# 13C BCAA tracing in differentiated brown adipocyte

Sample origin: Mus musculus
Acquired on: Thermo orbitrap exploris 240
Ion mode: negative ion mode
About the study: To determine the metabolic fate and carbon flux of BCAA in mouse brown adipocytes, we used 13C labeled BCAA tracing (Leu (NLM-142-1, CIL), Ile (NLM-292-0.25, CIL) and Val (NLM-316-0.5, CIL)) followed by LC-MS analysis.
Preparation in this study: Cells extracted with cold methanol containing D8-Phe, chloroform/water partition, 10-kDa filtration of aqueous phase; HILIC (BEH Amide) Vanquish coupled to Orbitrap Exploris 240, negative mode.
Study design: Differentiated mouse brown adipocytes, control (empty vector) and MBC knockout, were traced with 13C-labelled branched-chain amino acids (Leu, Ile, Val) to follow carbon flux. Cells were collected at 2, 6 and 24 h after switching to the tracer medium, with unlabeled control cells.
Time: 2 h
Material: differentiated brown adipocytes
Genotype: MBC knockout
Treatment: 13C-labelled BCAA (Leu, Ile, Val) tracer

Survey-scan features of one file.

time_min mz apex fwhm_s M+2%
5.97 604.8657 1.8e5 4 -
5.97 203.0742 1.6e5 4 -
5.97 314.9803 1.4e5 9 -
5.97 97.9774 1.4e5 4 -
5.97 340.9269 1.4e5 3 -
5.97 160.9933 1.1e5 5 -
5.97 216.0280 1.1e5 4 -
5.97 884.7441 1.0e5 4 -
5.97 606.8639 9.2e4 4 -
5.97 299.0027 8.5e4 5 -
5.97 412.9075 8.4e4 3 -
5.97 170.9702 8.1e4 5 -
5.97 171.0066 7.9e4 4 -
5.97 394.8954 7.6e4 4 -
5.97 746.8320 7.3e4 3 -
5.98 294.9031 8.9e5 9 20
5.98 688.7904 1.7e5 6 61
5.98 137.9963 1.5e5 8 -
5.98 235.9737 1.5e5 5 -
5.98 203.0865 1.5e5 5 -
5.98 267.0906 1.3e5 7 -
5.98 132.0667 1.2e5 4 -
5.98 129.0194 1.1e5 6 -
5.98 786.7665 1.1e5 5 77
5.98 212.9574 1.1e5 5 -
5.98 172.0726 7.8e4 8 -
5.98 265.0750 7.7e4 7 -
5.98 197.0932 7.3e4 6 -
6.00 150.0422 4.6e5 3 -
6.00 235.1816 4.1e5 7 -
6.00 207.0636 3.7e5 6 -
6.00 182.0571 3.0e5 3 -
6.00 158.9701 2.8e5 8 -
6.00 190.0370 1.6e5 6 -
6.00 236.1657 1.2e5 7 -
6.00 416.0218 1.1e5 93 -
6.01 492.8365 1.3e5 6 -
6.01 590.8136 1.2e5 9 -
6.01 546.8236 7.2e4 3 -
6.03 350.8690 2.3e5 6 -
6.03 334.8384 2.3e5 5 -
6.03 432.8150 1.7e5 4 -
6.03 394.8590 1.6e5 5 -
6.03 448.8464 1.3e5 6 -
6.03 160.9494 1.0e5 5 -
6.03 296.8824 9.8e4 5 -
6.03 530.7923 9.3e4 3 -
6.03 104.0628 6.2e4 4 -
6.04 121.0885 8.2e5 25 -
6.04 252.8925 3.5e5 5 -
6.04 236.8612 2.3e5 6 -
6.04 171.0662 2.0e5 6 -
6.04 254.8907 7.9e4 4 -
6.04 117.9549 6.4e4 5 -
6.05 474.8831 7.5e4 7 -
6.05 432.8723 6.5e4 7 -
6.07 292.0611 3.7e5 8 4
6.07 318.8644 1.1e5 8 -
6.07 416.8410 7.8e4 6 -
6.08 227.0674 3.7e5 8 -
6.08 278.9292 2.3e5 8 -
6.08 135.0299 2.0e5 11 -
6.08 162.9398 1.9e5 10 -
6.08 376.9057 1.3e5 8 -
6.08 334.8958 1.3e5 7 -
6.10 236.9186 2.3e5 8 -
6.10 193.0718 1.8e5 4 -
6.10 220.8872 1.0e5 8 -
6.10 416.8984 6.6e4 8 -
6.11 167.0210 7.8e4 4 -
6.11 458.9091 6.2e4 8 -
6.12 360.9317 1.4e5 9 -
6.12 318.9218 1.3e5 9 -
6.12 302.8904 7.0e4 9 -
6.14 515.1026 2.7e5 4 -
6.15 278.9865 7.9e4 14 -
6.17 400.9244 7.1e4 10 -
6.18 146.9660 8.0e5 6 -
6.18 220.9446 1.8e5 13 -
6.18 103.0037 1.3e5 8 -
6.18 442.9351 8.2e4 10 -
6.18 320.9972 6.9e4 13 -
6.21 262.9552 2.8e5 13 7
6.21 120.0294 1.8e5 23 -
6.21 302.9478 1.4e5 12 -
6.22 344.9577 1.9e5 12 -
6.22 193.9860 1.3e5 3 -
6.22 500.6575 7.8e4 4 -
6.22 442.9924 7.2e4 10 -
6.24 172.0251 1.7e5 3 -
6.24 384.9504 1.2e5 10 -
6.24 166.0621 8.6e4 8 -
6.24 251.0773 8.2e4 7 -
6.24 368.9190 6.3e4 11 -
6.25 360.9890 1.1e5 12 -
6.25 508.9645 8.8e4 9 -
6.25 450.9224 6.7e4 9 -
6.26 426.9611 1.2e5 10 -
6.26 466.9538 9.0e4 9 -
6.26 165.0529 7.6e4 23 -
6.28 223.0281 2.2e5 4 -
6.28 181.0094 2.1e5 14 -
6.28 450.9798 1.1e5 7 -
6.28 163.0248 7.3e4 10 -
6.28 434.9484 6.5e4 7 -
6.29 187.0976 4.9e5 5 -
6.31 108.0124 4.3e5 3 -
6.31 306.0403 3.6e5 3 -
6.31 276.1817 1.3e5 4 -
6.31 328.0222 8.8e4 3 -
6.32 190.0155 7.1e5 3 -
6.32 216.1605 1.6e5 4 -
6.33 192.9900 6.6e5 3 -
6.33 518.1022 5.0e5 4 5
6.33 239.0142 4.3e5 3 -
6.33 88.0403 3.6e5 2 -
6.33 272.0187 2.3e5 3 -
6.33 281.9778 2.0e5 3 -
6.33 361.1043 1.8e5 3 -
6.33 286.0603 1.5e5 3 -
6.33 354.0212 1.3e5 4 -
6.33 312.0114 1.3e5 3 -
6.33 230.0081 1.3e5 4 -
6.33 119.9761 1.0e5 3 -
6.33 295.9800 1.0e5 3 -
6.33 394.0139 9.9e4 4 -
6.33 377.9825 9.5e4 4 -
6.33 148.0050 9.0e4 3 -
6.33 436.0246 8.7e4 3 -
6.33 295.0243 7.7e4 3 -
6.33 188.0023 7.2e4 5 -
6.33 459.9858 6.8e4 3 -
6.35 374.0936 4.0e5 4 -
6.35 315.0809 2.1e5 7 -
6.35 165.0193 1.2e5 7 -
6.35 311.0986 6.7e4 5 -
6.35 371.1191 6.4e4 5 -
6.36 155.0018 6.3e5 17 -
6.36 194.9059 4.7e5 10 -
6.36 235.9536 2.2e5 5 -
6.36 116.9286 2.1e5 14 -
6.36 278.0006 1.1e5 7 -
6.36 240.0362 1.1e5 18 -
6.36 197.0429 9.9e4 22 -
6.36 126.9050 9.2e4 25 -
6.36 288.0619 7.7e4 7 -
6.36 195.9059 6.7e4 10 -
6.38 185.0204 5.6e5 3 -
6.38 172.9579 5.1e5 20 -
6.38 327.0464 2.6e5 4 -
6.38 203.0286 1.9e5 4 -
6.38 409.0491 1.8e5 3 -
6.38 115.0037 1.2e5 3 -
6.38 114.0197 1.1e5 3 -
6.38 213.0172 9.8e4 9 -
6.38 246.0593 9.6e4 7 -
6.38 133.0143 9.0e4 7 -
6.38 123.9021 8.3e4 23 -
6.38 236.9529 8.3e4 13 -
6.38 491.0524 6.9e4 3 -
6.38 112.0153 6.2e4 7 -
6.39 305.0449 4.3e5 6 -
6.39 101.9809 1.0e5 19 -
6.40 204.9706 2.3e5 5 -
6.40 352.9449 1.1e5 3 -
6.40 302.0730 8.4e4 3 -
6.40 270.9425 7.2e4 4 -
6.42 134.0473 5.8e5 9 -
6.43 458.0743 9.1e5 3 -
6.43 305.0098 8.2e5 3 -
6.43 586.9743 8.1e5 6 -
6.43 540.0775 7.2e5 3 -
6.43 614.9861 7.1e5 6 -
6.43 545.9727 5.6e5 6 -
6.43 532.9829 5.3e5 10 -
6.43 143.9914 5.2e5 6 -
6.43 119.0170 5.1e5 6 -
6.43 239.0773 4.1e5 5 -
6.43 334.0500 3.7e5 5 -
6.43 252.0466 3.4e5 5 -
6.43 116.9726 2.6e5 6 -
6.43 856.9444 2.2e5 4 -
6.43 733.9405 2.1e5 6 -
6.43 225.9946 1.7e5 5 -
6.43 320.9974 1.6e5 6 -
6.43 121.0296 1.5e5 32 -
6.43 641.0905 1.2e5 6 -
6.43 112.0517 1.0e5 189 -
6.45 657.4984 8.6e5 4 -
6.45 553.0118 8.4e5 4 -
6.45 844.9640 8.3e5 4 -
6.45 619.0196 7.2e5 4 -
6.45 698.4993 6.5e5 5 -
6.45 635.9918 6.2e5 4 -
6.45 751.4824 6.1e5 4 -
6.45 604.0152 5.7e5 6 -
6.45 203.0869 5.7e5 3 -
6.45 512.9867 5.5e5 5 -
6.45 729.9752 5.0e5 3 -
6.45 647.9721 4.9e5 4 -
